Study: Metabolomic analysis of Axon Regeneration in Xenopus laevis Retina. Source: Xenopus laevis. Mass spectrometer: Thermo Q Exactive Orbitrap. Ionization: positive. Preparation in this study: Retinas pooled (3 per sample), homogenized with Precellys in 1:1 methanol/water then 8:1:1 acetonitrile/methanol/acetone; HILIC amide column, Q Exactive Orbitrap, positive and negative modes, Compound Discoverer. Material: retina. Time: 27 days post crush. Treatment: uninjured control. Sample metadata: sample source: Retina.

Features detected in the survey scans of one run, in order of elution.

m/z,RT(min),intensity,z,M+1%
273.1664,2.04,5.4e5,-,-
263.0881,2.04,4.8e5,-,-
348.3249,2.04,4.6e5,-,-
319.2945,2.04,4.5e5,-,-
337.1453,2.04,4.3e5,1,31
196.2055,2.04,4.2e5,-,-
296.2939,2.04,3.9e5,-,-
239.1483,2.04,3.8e5,-,-
318.2782,2.04,3.6e5,-,-
312.2886,2.04,3.5e5,-,-
380.3358,2.04,3.5e5,-,-
742.4478,2.04,3.4e5,-,-
305.1561,2.04,3.3e5,-,-
366.2911,2.04,3.2e5,-,-
301.2041,2.04,3.2e5,-,-
270.2783,2.04,3.2e5,-,-
387.0860,2.04,3.0e5,-,-
320.2937,2.04,3.0e5,-,-
158.1536,2.04,2.8e5,-,-
482.4036,2.04,2.4e5,-,-
557.1775,2.04,2.4e5,-,-
611.3729,2.04,2.4e5,-,-
366.3202,2.04,2.3e5,-,-
452.3202,2.04,2.3e5,-,-
484.1671,2.04,2.2e5,-,-
612.3663,2.04,2.2e5,-,-
71.0820,2.04,2.2e5,-,-
228.2316,2.04,2.2e5,-,-
312.2158,2.04,2.1e5,-,-
277.1131,2.04,2.0e5,-,-
281.0992,2.04,2.0e5,-,-
789.3764,2.04,2.0e5,-,-
445.3337,2.04,1.9e5,-,-
526.4299,2.04,1.8e5,-,-
295.0873,2.04,1.8e5,-,-
330.3144,2.04,1.8e5,-,-
272.2940,2.04,1.7e5,-,-
422.3193,2.04,1.6e5,-,-
665.4639,2.04,1.6e5,-,-
280.1898,2.04,1.6e5,-,-
126.1105,2.04,1.5e5,-,-
279.0839,2.04,1.4e5,-,-
144.1379,2.04,1.4e5,-,-
409.1820,2.04,1.4e5,-,-
285.2092,2.04,1.4e5,-,-
786.4737,2.04,1.3e5,-,-
88.1124,2.05,7.1e5,-,-
299.1203,2.05,1.8e5,-,-
257.1780,2.05,1.7e5,-,-
77.0714,2.05,1.4e5,-,-
84.0578,2.07,9.3e5,-,-
71.0245,2.07,7.1e5,-,-
737.5434,2.07,1.7e5,-,-
82.0422,2.07,1.4e5,-,-
102.0551,2.09,2.2e6,-,-
83.0683,2.11,1.4e5,-,-
536.6111,2.12,2.1e5,-,-
309.2455,2.12,1.3e5,-,-
72.0813,2.18,5.2e5,-,-
100.1123,2.19,7.5e5,-,-
277.0768,2.21,2.4e5,-,-
149.0818,2.25,2.1e5,-,-
536.6111,2.25,1.9e5,1,44
143.0812,2.25,1.6e5,-,-
102.0915,2.26,1.5e6,-,-
91.0543,2.26,1.3e5,-,-
284.3382,2.28,3.1e5,-,-
179.0632,2.30,2.6e5,-,-
138.1217,2.30,2.0e5,-,-
180.0585,2.31,1.3e6,-,-
284.2058,2.31,6.3e5,-,-
460.2677,2.31,3.2e5,-,-
239.1481,2.31,2.3e5,-,-
312.2158,2.31,1.9e5,-,-
278.2317,2.31,1.8e5,-,-
389.3958,2.31,1.6e5,-,-
94.0528,2.31,1.4e5,-,-
86.0968,2.33,2.3e6,-,-
361.3645,2.33,1.1e6,-,-
488.3566,2.33,4.5e5,-,-
120.0555,2.33,3.7e5,-,-
334.3366,2.33,3.7e5,-,-
244.1900,2.33,3.1e5,-,-
100.1123,2.35,9.0e5,-,-
105.0425,2.40,1.9e6,-,-
146.1172,2.40,1.9e6,-,-
88.1124,2.40,1.4e6,-,-
282.3147,2.40,8.8e5,1,22
102.1279,2.40,6.7e5,-,-
167.1538,2.40,6.0e5,-,-
79.9902,2.40,5.3e5,-,-
132.1017,2.40,4.9e5,-,-
87.1001,2.40,4.7e5,-,-
105.1105,2.40,4.1e5,-,-
284.3220,2.40,3.7e5,-,-
263.0880,2.40,3.5e5,-,-
296.2938,2.40,3.4e5,-,-
270.2783,2.40,2.9e5,-,-
305.1560,2.40,2.5e5,-,-
330.3144,2.40,2.0e5,-,-
172.1691,2.40,2.0e5,-,-
228.2316,2.40,2.0e5,-,-
277.1132,2.40,1.7e5,-,-
153.1382,2.40,1.7e5,-,-
91.0544,2.40,1.6e5,-,-
388.3924,2.42,5.2e5,-,-
83.0563,2.42,3.3e5,-,-
285.3270,2.42,2.1e5,-,-
342.2627,2.42,1.6e5,-,-
144.1379,2.42,1.4e5,-,-
79.0295,2.45,2.2e5,-,-
82.0485,2.49,6.9e5,-,-
102.1279,2.49,5.2e5,-,-
83.0563,2.49,2.9e5,-,-
146.1172,2.51,1.3e6,-,-
336.2361,2.51,4.1e5,-,-
369.4271,2.52,9.6e5,-,-
88.1124,2.52,8.9e5,-,-
263.0880,2.52,3.0e5,-,-
284.3385,2.52,2.7e5,-,-
374.3404,2.52,2.2e5,-,-
296.2937,2.52,1.9e5,-,-
84.0578,2.56,8.1e5,-,-
788.5201,2.61,1.3e5,-,-
134.0809,2.63,1.5e5,-,-
136.0502,2.65,5.2e5,-,-
376.3561,2.65,1.7e5,-,-
272.2575,2.66,2.4e6,1,15
836.5197,2.66,2.3e6,1,55
340.3926,2.66,1.5e6,1,20
298.3458,2.66,1.3e6,1,20
312.3614,2.66,1.2e6,1,20
69.0453,2.66,9.9e5,-,-
346.3092,2.66,7.6e5,1,24
864.5509,2.66,6.9e5,1,58
325.1534,2.66,6.9e5,-,-
354.4082,2.66,6.2e5,1,31
326.3770,2.66,5.7e5,1,26
282.3147,2.66,5.5e5,-,-
270.3146,2.66,5.2e5,-,-
300.2887,2.66,4.8e5,1,23
348.3249,2.66,4.8e5,1,27
374.2612,2.66,4.4e5,1,31
867.5703,2.66,3.8e5,1,31
79.9901,2.66,3.7e5,-,-
330.1987,2.66,3.7e5,1,22
620.4349,2.66,3.6e5,-,-
664.4609,2.66,2.6e5,-,-
285.3271,2.66,2.6e5,-,-
840.5411,2.66,2.4e5,1,48
576.4311,2.66,1.4e5,1,46
83.0565,2.68,2.7e5,-,-
812.5200,2.70,1.4e5,1,68
838.5362,2.73,1.8e6,1,52
866.5673,2.73,6.2e5,-,-
182.1032,2.75,1.6e6,1,7
774.5409,2.75,9.9e5,1,44
748.5253,2.75,6.0e5,1,52
154.0719,2.75,5.1e5,-,-
791.5392,2.75,4.8e5,-,-
388.2404,2.75,4.4e5,1,26
776.5574,2.75,3.8e5,1,49
178.0718,2.75,2.6e5,-,-
751.5447,2.75,1.6e5,-,-
702.5410,2.79,2.1e5,-,-
722.5098,2.80,1.3e5,1,41
814.5356,2.80,1.3e5,-,-
718.5358,2.84,2.5e5,-,-
83.0564,2.87,3.0e5,-,-
69.0453,2.94,7.2e5,-,-
259.2817,2.94,1.3e5,-,-
134.0807,2.96,1.3e5,-,-
738.5047,2.98,2.6e5,1,45
318.2911,3.00,1.9e6,1,19
452.2660,3.00,1.6e6,1,11
305.3021,3.00,1.4e6,1,9
764.5202,3.00,1.4e6,1,43
146.1172,3.00,1.3e6,-,-
790.5358,3.00,1.1e6,-,-
228.2679,3.00,1.0e6,-,-
286.3094,3.00,9.9e5,1,23
766.5368,3.00,8.5e5,1,51
88.1124,3.00,7.2e5,-,-
768.5523,3.00,6.4e5,1,51
301.3285,3.00,6.4e5,-,-
233.2005,3.00,6.0e5,1,22
282.3147,3.00,6.0e5,1,21
288.2887,3.00,4.4e5,1,25
428.3721,3.00,4.1e5,1,25
132.1016,3.00,4.1e5,-,-
118.0862,3.00,4.0e5,-,-
316.3200,3.00,3.9e5,-,-
430.3877,3.00,3.7e5,1,34
314.3406,3.00,3.7e5,-,-
167.1538,3.00,3.4e5,-,-
312.2885,3.00,3.4e5,1,18
366.2910,3.00,3.3e5,-,-
79.9901,3.00,3.2e5,-,-
270.2783,3.00,3.1e5,-,-
750.5420,3.00,3.0e5,-,-
